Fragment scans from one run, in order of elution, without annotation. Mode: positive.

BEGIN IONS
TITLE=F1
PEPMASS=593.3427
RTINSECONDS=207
89.0598 49
133.0847 58
177.1137 41
254.1442 35
343.1656 88
344.1751 31
345.1795 29
468.2509 37
591.3177 60
593.3344 100
END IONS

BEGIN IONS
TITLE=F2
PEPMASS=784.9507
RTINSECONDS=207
89.0591 29
133.0849 49
177.1105 26
393.2093 19
437.2332 16
773.9671 25
776.4407 40
776.9453 26
783.3698 20
784.9461 100
END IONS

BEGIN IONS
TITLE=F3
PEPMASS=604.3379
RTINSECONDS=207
89.0596 8
133.0848 6
177.1092 7
188.1031 5
593.3452 17
593.8457 6
601.3258 9
601.8615 18
602.3586 11
604.3363 100
END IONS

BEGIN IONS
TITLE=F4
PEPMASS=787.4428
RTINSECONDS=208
89.0584 15
133.0844 8
393.2075 5
481.2683 6
776.4390 9
776.9489 6
784.4257 16
784.9517 27
785.4481 19
787.4346 100
END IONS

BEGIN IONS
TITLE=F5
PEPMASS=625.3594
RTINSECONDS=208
89.0568 13
285.1590 20
301.1522 11
343.1636 29
344.1720 58
468.2496 100
469.2542 37
593.3338 65
594.3353 51
625.3655 81
END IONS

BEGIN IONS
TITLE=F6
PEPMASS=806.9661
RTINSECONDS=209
87.0419 23
89.0594 43
133.0844 33
525.2894 27
569.3126 22
798.4652 21
798.9575 35
799.4551 25
804.9937 29
806.9583 100
END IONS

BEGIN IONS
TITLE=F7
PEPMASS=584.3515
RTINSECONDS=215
87.0428 21
89.0589 100
133.0853 33
134.0914 17
177.1101 49
271.1626 15
331.1131 13
581.2323 21
581.3620 27
582.3679 21
END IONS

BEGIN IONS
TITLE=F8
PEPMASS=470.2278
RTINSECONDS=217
162.0878 3
180.1008 3
213.1025 4
267.1188 3
317.1500 7
345.1448 100
346.1463 18
347.1521 4
467.2653 3
470.2277 44
END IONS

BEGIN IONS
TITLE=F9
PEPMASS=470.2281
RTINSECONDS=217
213.0989 4
285.1271 3
317.1464 7
345.1440 100
346.1494 19
347.1533 5
467.2515 4
468.2722 3
468.3111 4
470.2298 56
END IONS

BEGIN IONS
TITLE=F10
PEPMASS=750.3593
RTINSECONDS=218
272.1536 11
275.1772 12
278.1389 14
290.1313 13
369.1794 13
417.2292 13
471.2147 45
596.2925 14
747.4291 13
750.3585 100
END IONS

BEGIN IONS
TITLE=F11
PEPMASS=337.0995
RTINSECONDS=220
195.0813 1
224.0578 1
299.1578 1
323.6654 1
327.1148 1
335.1261 1
335.1801 11
337.1032 100
END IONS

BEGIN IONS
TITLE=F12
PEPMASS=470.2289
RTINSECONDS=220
126.0912 8
233.0964 6
345.1436 100
346.1467 20
359.2201 6
465.2501 6
467.2400 14
468.2399 10
468.3234 7
470.2335 36
END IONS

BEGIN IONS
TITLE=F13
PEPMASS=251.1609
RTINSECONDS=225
85.0300 4
99.0846 6
131.0847 3
143.0707 5
195.1123 5
200.0772 5
208.0950 4
210.0686 4
233.1498 3
251.1627 100
END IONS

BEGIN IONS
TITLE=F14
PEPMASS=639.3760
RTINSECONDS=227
285.1609 14
301.1522 21
343.1614 16
344.1707 64
345.1763 15
468.2491 100
469.2592 31
593.3358 90
594.3368 39
639.3802 53
END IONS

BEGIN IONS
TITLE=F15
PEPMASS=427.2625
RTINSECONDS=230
137.0585 7
145.1021 6
180.1008 7
227.1363 10
301.1845 7
409.2222 8
425.1544 7
425.2172 16
425.2864 7
427.2663 100
END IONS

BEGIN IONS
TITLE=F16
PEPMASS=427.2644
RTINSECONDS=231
121.0683 11
177.0950 17
275.1884 12
298.0973 10
301.1890 24
373.2263 10
407.2435 11
425.2104 20
425.2532 16
427.2660 100
END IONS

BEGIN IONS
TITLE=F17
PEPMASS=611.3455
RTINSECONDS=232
168.1015 5
180.1021 100
181.1055 6
293.1886 5
303.1698 31
305.1853 28
344.1683 5
484.2410 5
609.3431 17
611.3403 8
END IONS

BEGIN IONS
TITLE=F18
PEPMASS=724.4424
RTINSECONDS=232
130.0971 32
149.0609 19
180.1043 36
327.1739 19
345.1806 47
470.2693 22
595.3494 100
596.3424 26
721.3250 19
724.4395 87
END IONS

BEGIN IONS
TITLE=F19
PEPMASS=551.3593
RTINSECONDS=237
299.1754 40
300.1829 58
301.1902 59
302.1945 10
424.2605 6
425.2653 8
426.2749 61
427.2777 15
549.3428 59
551.3593 100
END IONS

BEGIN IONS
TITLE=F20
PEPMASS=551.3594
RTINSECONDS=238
241.1702 4
299.1732 8
300.1831 23
301.1903 46
302.1937 9
425.2664 4
426.2751 54
427.2794 15
549.3422 24
551.3600 100
END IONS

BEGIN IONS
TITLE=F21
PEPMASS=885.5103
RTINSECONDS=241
343.1632 54
344.1664 19
466.2366 19
468.2480 22
591.3173 21
635.3444 37
760.4344 24
761.4265 23
883.4962 46
885.5098 100
END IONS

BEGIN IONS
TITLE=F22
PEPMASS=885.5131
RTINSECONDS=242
343.1653 38
344.1749 9
466.2343 8
468.2505 11
510.2582 10
591.3232 10
635.3427 17
760.4276 32
883.5009 25
885.5121 100
END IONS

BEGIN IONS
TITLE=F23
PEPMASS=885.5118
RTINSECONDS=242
343.1637 42
344.1681 12
466.2355 8
468.2517 11
510.2645 6
635.3452 16
760.4264 20
761.4313 11
883.5021 15
885.5138 100
END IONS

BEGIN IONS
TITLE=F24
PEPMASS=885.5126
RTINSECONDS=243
180.1022 9
343.1648 25
344.1709 11
468.2441 15
593.3336 8
635.3453 7
760.4290 11
761.4326 6
883.4989 21
885.5126 100
END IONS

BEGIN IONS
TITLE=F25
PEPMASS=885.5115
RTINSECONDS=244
180.1032 6
343.1656 29
466.2299 6
468.2494 24
469.2519 8
635.3522 8
760.4312 13
761.4363 8
883.5002 15
885.5140 100
END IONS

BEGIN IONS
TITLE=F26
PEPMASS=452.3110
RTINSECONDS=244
123.8677 9
168.1040 7
315.1663 7
388.2997 7
399.0746 8
406.2710 10
406.3168 19
407.3021 7
450.2581 6
452.3141 100
END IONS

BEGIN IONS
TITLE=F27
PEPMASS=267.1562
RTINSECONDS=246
145.0991 14
149.1345 9
159.0815 7
179.0614 8
193.0974 8
223.1263 11
229.0994 13
249.1470 9
256.1869 12
267.1531 100
END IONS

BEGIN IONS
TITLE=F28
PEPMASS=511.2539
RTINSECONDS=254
126.0918 14
267.1309 11
301.2491 11
323.1543 9
463.2535 9
479.2979 9
484.1928 10
509.2418 12
509.2841 33
511.2502 100
END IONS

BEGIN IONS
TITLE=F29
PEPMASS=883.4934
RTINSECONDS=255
343.1643 30
464.2173 8
466.2307 31
467.2449 12
468.2473 15
593.3383 8
756.4030 10
758.4076 22
881.4891 40
883.4954 100
END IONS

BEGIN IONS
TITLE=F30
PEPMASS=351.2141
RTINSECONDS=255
127.1144 6
135.0792 7
142.0796 6
171.1062 7
215.0824 6
219.0526 6
299.0608 6
349.1666 5
349.2036 18
351.2156 100
END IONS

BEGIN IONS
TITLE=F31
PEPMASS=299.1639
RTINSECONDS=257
95.0930 9
102.9144 7
128.0754 6
201.1620 6
210.0686 6
216.0493 6
266.1617 7
297.2248 9
297.2972 6
299.1651 100
END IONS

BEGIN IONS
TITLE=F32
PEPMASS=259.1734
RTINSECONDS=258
109.1032 91
136.1136 57
138.0630 62
139.0773 66
141.0643 62
143.1088 79
195.0511 100
217.0817 62
223.0323 55
240.2790 89
END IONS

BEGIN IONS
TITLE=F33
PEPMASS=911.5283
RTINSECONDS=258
180.1020 21
283.1355 12
323.1712 11
432.1386 12
452.2086 10
661.3609 16
786.4519 13
909.3899 11
909.5041 14
911.5298 100
END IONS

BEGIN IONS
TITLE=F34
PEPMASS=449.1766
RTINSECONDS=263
119.0919 18
191.1122 14
227.1270 20
241.1431 14
333.0907 20
355.2552 22
429.2465 23
447.1899 20
447.2372 17
449.1801 100
END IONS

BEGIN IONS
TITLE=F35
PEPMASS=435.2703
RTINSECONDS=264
105.0328 9
226.1064 7
246.1343 10
351.1495 8
375.2021 10
415.2111 9
417.2660 19
433.1775 14
433.2466 24
435.2699 100
END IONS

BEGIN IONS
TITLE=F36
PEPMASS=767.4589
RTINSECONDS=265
180.0998 20
303.1689 100
304.1755 14
332.1873 35
333.1865 10
350.1893 23
457.2695 10
475.2788 37
476.2924 12
622.3569 9
END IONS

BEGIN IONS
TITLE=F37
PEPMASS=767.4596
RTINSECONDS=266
180.0993 11
303.1684 100
304.1683 13
332.1890 49
333.1921 12
350.1972 33
457.2653 29
475.2788 37
624.3650 15
749.4428 19
END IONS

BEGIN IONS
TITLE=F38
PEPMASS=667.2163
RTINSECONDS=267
305.1770 2
337.1040 32
338.1062 3
353.0987 100
353.2253 2
354.1016 20
355.1158 2
356.1081 2
665.3600 2
END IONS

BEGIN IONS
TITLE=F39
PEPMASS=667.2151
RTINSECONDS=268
180.1049 7
337.1036 65
338.1129 8
353.0974 100
353.2262 5
354.1027 19
399.7618 5
650.2026 5
664.4295 6
665.3546 4
END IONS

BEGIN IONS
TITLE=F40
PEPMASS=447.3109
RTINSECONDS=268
147.1195 25
149.0601 19
225.1624 22
263.2605 22
393.2813 22
411.2936 100
429.2974 43
445.1758 20
445.2447 74
445.2997 44
END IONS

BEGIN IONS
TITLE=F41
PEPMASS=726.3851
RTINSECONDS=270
150.0932 12
309.1212 15
343.1623 32
416.1932 29
417.2010 16
458.2003 14
541.2725 28
666.3623 13
724.3676 13
726.3859 100
END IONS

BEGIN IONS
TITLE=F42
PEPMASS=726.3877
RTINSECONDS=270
150.0889 6
416.2011 19
432.1715 6
541.2745 10
583.2997 7
599.2825 8
601.3005 10
602.3156 7
690.3691 8
726.3867 100
END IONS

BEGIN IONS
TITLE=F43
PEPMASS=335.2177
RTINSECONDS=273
97.0983 9
130.0690 8
150.0625 17
233.2339 7
242.0793 9
304.1695 9
319.1833 11
333.1601 8
333.2055 14
335.2158 100
END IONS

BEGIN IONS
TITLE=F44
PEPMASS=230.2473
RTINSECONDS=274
81.0691 4
118.0700 4
131.0870 3
145.9247 4
173.1138 5
201.0368 5
203.0662 7
214.0985 4
230.2454 100
END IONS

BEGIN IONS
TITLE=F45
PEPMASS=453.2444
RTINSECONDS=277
109.1064 9
169.0974 13
187.1384 10
216.2137 11
289.2196 14
311.1128 11
399.3316 17
415.3025 11
451.2427 21
453.2441 100
END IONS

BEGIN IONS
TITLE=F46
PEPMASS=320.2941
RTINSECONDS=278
80.0507 5
83.0878 3
95.0766 2
149.0629 3
180.1099 4
201.1101 2
221.1277 2
301.1987 4
303.0487 2
320.2942 100
END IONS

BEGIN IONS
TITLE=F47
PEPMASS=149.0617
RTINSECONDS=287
80.9485 3
105.0317 20
120.0816 3
135.1004 6
143.0631 4
149.0587 100
END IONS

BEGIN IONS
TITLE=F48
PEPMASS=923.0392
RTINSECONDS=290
229.9207 13
247.9302 23
250.9153 12
321.9282 17
453.9477 23
565.9644 26
657.9745 12
677.9768 61
789.9891 100
790.9957 16
END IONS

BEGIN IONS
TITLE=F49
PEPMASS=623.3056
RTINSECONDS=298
233.0797 55
310.2578 13
337.1071 17
413.2599 16
435.2733 18
437.2177 15
488.3712 17
603.2943 13
621.4144 100
623.3032 69
END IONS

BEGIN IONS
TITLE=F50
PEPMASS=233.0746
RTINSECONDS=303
81.0692 14
140.9856 8
148.9868 8
159.1168 10
162.1040 11
203.0959 10
215.0592 14
223.1125 11
231.0945 12
233.0771 100
END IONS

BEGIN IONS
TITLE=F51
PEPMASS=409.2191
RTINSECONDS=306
163.1487 10
169.1590 6
177.1620 6
235.1698 11
274.1713 5
321.9239 5
373.1954 6
406.7394 5
407.2412 5
409.2181 100
END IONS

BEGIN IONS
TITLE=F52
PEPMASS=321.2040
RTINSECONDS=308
121.1080 5
133.0648 5
156.9840 4
159.1177 5
170.0298 5
185.0768 5
259.1642 4
296.1014 4
319.1787 6
321.2004 100
END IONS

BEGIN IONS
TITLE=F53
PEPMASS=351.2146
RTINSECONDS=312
80.0247 3
81.0677 3
185.0899 3
219.7851 3
271.0815 3
306.2584 3
349.1058 4
349.1982 11
349.2411 3
351.2147 100
END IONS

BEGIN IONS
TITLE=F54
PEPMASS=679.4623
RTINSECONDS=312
337.1049 19
346.1197 4
364.1537 3
365.1338 53
366.1377 7
367.2065 3
438.2061 3
677.3766 4
677.4482 3
679.4627 100
END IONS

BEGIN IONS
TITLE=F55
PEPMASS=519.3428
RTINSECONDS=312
141.0653 34
184.1252 7
292.1970 10
337.1168 10
359.7077 10
417.3055 8
516.1160 8
517.3054 37
517.3909 48
519.3409 100
END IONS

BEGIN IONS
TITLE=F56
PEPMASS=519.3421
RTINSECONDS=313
121.1025 7
141.0674 32
195.1019 11
264.2737 9
417.3117 7
471.2956 7
507.4905 7
517.3124 27
517.3933 62
519.3388 100
END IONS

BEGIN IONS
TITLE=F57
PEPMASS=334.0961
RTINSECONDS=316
105.0330 12
149.0592 100
150.0625 12
197.0119 2
215.0221 2
334.0964 21
END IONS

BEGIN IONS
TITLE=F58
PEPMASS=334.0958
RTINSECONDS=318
105.0331 11
149.0592 100
150.0629 12
197.0136 2
215.0219 5
334.0967 26
END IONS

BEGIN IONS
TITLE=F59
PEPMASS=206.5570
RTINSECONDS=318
105.0334 100
124.0887 15
160.9668 8
160.9902 23
165.1015 9
182.9915 10
186.0479 11
195.0538 24
196.9792 10
197.0127 43
END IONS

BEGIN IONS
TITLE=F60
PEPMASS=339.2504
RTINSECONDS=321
337.1041 100
339.2502 11
END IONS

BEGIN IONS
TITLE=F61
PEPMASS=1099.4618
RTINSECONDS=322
125.0654 5
209.1292 5
222.9028 6
337.1053 11
453.2633 6
799.3383 9
819.3152 6
859.3768 9
979.4288 6
1099.4601 100
END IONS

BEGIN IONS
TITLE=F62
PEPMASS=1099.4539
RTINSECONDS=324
127.0728 13
678.8287 12
717.2725 12
859.3683 13
919.3944 22
979.4069 24
1039.4414 37
1040.4403 16
1041.4695 16
1099.4628 100
END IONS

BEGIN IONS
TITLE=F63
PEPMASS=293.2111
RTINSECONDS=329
121.0993 10
151.1086 11
163.0256 7
165.1217 10
223.1293 20
242.1168 8
247.2011 8
281.1453 9
291.1969 8
293.2122 100
END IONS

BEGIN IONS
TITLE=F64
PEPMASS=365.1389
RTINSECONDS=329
107.0794 2
153.0526 2
165.0581 2
182.0826 2
249.1116 2
280.2804 2
305.6837 1
319.1599 1
321.7314 2
365.1349 100
END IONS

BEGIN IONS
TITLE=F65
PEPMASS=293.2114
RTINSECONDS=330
109.1026 6
151.1096 30
165.1257 8
201.0733 6
217.1187 7
223.1329 7
277.1874 8
277.2106 9
291.1526 8
293.2126 100
END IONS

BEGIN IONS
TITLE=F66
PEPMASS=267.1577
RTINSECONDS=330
81.0704 13
135.0843 12
149.0281 13
156.0934 8
186.1150 16
216.0068 10
240.1360 11
249.1298 7
250.1535 11
267.1541 100
END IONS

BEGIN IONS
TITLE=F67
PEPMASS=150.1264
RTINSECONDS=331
105.0331 5
106.0375 1
134.0987 1
135.1029 13
150.1270 100
END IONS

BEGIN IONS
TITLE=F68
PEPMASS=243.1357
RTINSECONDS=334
151.1460 6
163.0269 7
172.9577 10
217.1184 7
225.0377 6
225.1856 11
243.1369 100
END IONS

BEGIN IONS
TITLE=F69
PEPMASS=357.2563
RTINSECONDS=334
81.0711 51
85.0999 69
105.0315 100
109.0970 57
121.1027 65
149.1330 86
170.0722 57
179.1793 55
291.1359 92
355.2701 69
END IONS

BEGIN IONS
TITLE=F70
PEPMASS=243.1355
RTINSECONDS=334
85.1001 9
99.0451 12
107.0848 9
113.9657 11
144.1041 9
168.8224 10
175.0348 9
197.0844 10
240.1140 13
243.1349 100
END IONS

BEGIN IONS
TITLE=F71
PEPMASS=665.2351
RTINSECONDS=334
75.0508 4
167.0730 4
177.9475 4
320.2399 5
337.0562 6
337.1026 38
338.1059 9
339.1213 5
351.1201 100
352.1241 27
END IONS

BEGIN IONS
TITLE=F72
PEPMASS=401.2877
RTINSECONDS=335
123.1096 5
173.0799 8
191.0690 4
218.1166 5
229.1464 5
247.1054 5
323.0986 5
399.2904 8
399.3300 5
401.2825 100
END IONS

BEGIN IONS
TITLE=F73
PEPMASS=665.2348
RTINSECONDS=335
273.1428 4
337.1037 100
338.1080 16
339.1130 7
351.1199 98
352.1194 29
353.0828 4
646.4091 4
663.3353 5
663.4277 11
END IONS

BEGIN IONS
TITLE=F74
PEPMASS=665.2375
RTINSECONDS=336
337.1038 72
338.1045 16
351.1200 100
352.1241 19
353.0778 3
407.2419 3
419.2498 3
420.2842 3
479.1959 3
588.6959 3
END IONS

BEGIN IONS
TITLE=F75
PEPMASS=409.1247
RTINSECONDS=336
86.0560 10
188.1490 10
219.1349 10
295.2381 13
390.1672 12
407.0602 15
407.1558 11
407.1821 12
407.2043 11
409.1278 100
END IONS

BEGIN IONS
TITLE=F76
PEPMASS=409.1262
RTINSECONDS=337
127.1133 11
139.8177 8
145.1044 8
237.0804 8
293.3248 7
389.7438 7
391.2797 9
407.1440 9
407.2379 8
409.1278 100
END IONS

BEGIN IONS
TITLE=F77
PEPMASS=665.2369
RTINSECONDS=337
337.1060 97
338.1002 10
349.2021 10
351.1200 100
351.9568 8
352.1242 24
353.0688 11
623.9999 8
663.3152 10
663.4319 24
END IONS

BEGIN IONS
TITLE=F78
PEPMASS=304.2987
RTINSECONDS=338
91.0525 29
113.0604 18
133.0983 9
212.2333 9
263.0443 9
266.1116 9
287.1245 9
293.1787 9
299.1096 8
304.2957 100
END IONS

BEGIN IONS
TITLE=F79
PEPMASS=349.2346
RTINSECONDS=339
123.0464 4
124.0798 6
139.0047 5
181.0626 6
197.0485 4
221.0795 4
261.0889 5
295.2208 5
331.1419 5
349.2353 100
END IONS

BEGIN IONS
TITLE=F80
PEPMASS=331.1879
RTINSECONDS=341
93.0699 7
149.0589 54
179.1814 4
185.1107 5
289.1583 6
290.1559 4
296.2796 5
311.1400 5
328.1818 5
331.1894 100
END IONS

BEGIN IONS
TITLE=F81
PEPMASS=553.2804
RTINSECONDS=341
235.1827 6
452.2603 6
453.2754 9
465.2599 7
508.2476 7
525.2888 14
526.2877 7
538.2728 10
551.2888 7
553.2827 100
END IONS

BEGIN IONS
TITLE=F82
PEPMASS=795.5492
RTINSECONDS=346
317.1401 4
338.1043 4
421.2981 4
437.2410 4
455.1842 4
479.2861 5
727.8478 4
792.6055 4
793.4189 5
795.5459 100
END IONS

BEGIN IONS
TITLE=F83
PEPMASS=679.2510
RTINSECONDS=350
337.1037 100
338.1068 21
339.1095 4
365.1349 60
366.1397 13
END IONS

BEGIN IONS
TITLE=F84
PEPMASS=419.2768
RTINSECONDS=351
143.0901 9
149.0568 22
156.9737 11
210.0635 14
253.0835 23
254.0925 13
257.2307 15
319.2590 11
417.2267 14
419.2790 100
END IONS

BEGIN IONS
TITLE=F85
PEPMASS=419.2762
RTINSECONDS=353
99.0833 4
147.1187 5
177.0770 4
201.1737 4
317.2476 3
336.6841 3
358.2490 4
401.2987 3
417.1566 5
419.2750 100
END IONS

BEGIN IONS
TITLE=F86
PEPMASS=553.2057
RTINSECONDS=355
137.0631 9
149.0601 47
242.2813 41
333.0907 9
382.7135 9
395.2948 9
511.3051 15
532.3724 9
551.3398 10
553.2076 100
END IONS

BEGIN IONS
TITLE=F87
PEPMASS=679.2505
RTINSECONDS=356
335.2185 4
337.1046 53
337.2023 4
338.1073 11
365.1347 100
366.1396 32
367.1443 3
END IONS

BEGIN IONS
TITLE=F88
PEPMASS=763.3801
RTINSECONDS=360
163.0738 5
221.0539 4
321.1386 6
365.1359 32
366.1378 10
419.1815 2
419.2757 5
421.2317 100
422.2349 18
425.2298 2
END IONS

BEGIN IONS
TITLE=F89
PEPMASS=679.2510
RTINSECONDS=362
337.1034 28
338.1071 9
365.0551 2
365.1358 100
366.1385 25
367.1377 3
END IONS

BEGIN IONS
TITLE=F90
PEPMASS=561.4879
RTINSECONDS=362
89.0601 11
121.1007 10
125.0947 9
149.1337 7
177.1236 8
543.4802 12
558.7087 8
559.2996 8
559.3745 8
561.4914 100
END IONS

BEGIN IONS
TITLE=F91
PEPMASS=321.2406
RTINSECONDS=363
105.0317 4
145.0991 4
151.1104 5
153.0800 5
205.1214 6
256.0830 5
273.1428 4
275.1470 5
319.2253 13
321.2368 100
END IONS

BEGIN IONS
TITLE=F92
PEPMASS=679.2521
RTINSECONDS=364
337.1055 33
338.1107 5
365.1348 100
366.1378 19
367.1378 3
END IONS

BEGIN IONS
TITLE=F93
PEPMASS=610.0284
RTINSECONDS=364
89.0613 7
133.0876 10
177.1131 7
221.1337 6
232.1329 5
247.2065 8
333.2102 7
607.3804 5
608.3759 14
610.0262 100
END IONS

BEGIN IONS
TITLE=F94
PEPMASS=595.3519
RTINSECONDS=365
89.0606 14
102.0685 6
133.0846 13
166.0880 5
188.1022 7
232.1262 6
588.0264 6
593.3474 7
593.6959 11
595.3497 100
END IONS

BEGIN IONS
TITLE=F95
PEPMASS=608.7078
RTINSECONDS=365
89.0611 60
133.0861 57
166.0869 22
188.1006 32
247.2013 36
451.2341 23
603.0307 24
605.4163 100
606.4297 42
608.7101 65
END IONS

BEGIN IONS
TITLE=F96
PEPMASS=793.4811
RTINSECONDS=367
133.0853 3
166.0913 2
177.1120 3
199.0968 2
247.2096 3
451.2401 2
750.9283 2
790.9971 32
791.5013 31
793.4762 100
END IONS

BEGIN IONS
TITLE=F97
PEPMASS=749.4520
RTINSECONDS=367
87.0427 3
89.0602 7
133.0847 4
177.1125 4
221.1393 3
247.2045 4
738.4611 3
746.9753 25
747.4703 25
749.4498 100
END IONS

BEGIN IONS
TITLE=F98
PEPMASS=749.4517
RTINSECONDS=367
89.0591 4
133.0850 5
341.2834 3
359.2940 21
360.2975 4
371.1610 5
738.4667 3
746.9728 36
747.4750 28
749.4515 100
END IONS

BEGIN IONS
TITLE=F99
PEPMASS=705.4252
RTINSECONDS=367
89.0605 4
133.0869 8
177.1103 5
247.2047 6
359.2935 5
365.1365 21
366.1368 3
702.9467 23
703.4474 19
705.4236 100
END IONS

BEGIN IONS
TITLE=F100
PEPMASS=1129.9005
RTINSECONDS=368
195.1384 4
263.2009 4
323.2728 6
341.2841 12
359.2939 100
360.2974 24
735.5923 6
753.6033 31
754.6058 17
755.6108 5
END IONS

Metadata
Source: Homo sapiens
Instrument: maXis
Material: feces
Title: Danone fermentation study
Tags: fecal, fermentation, fermented foods
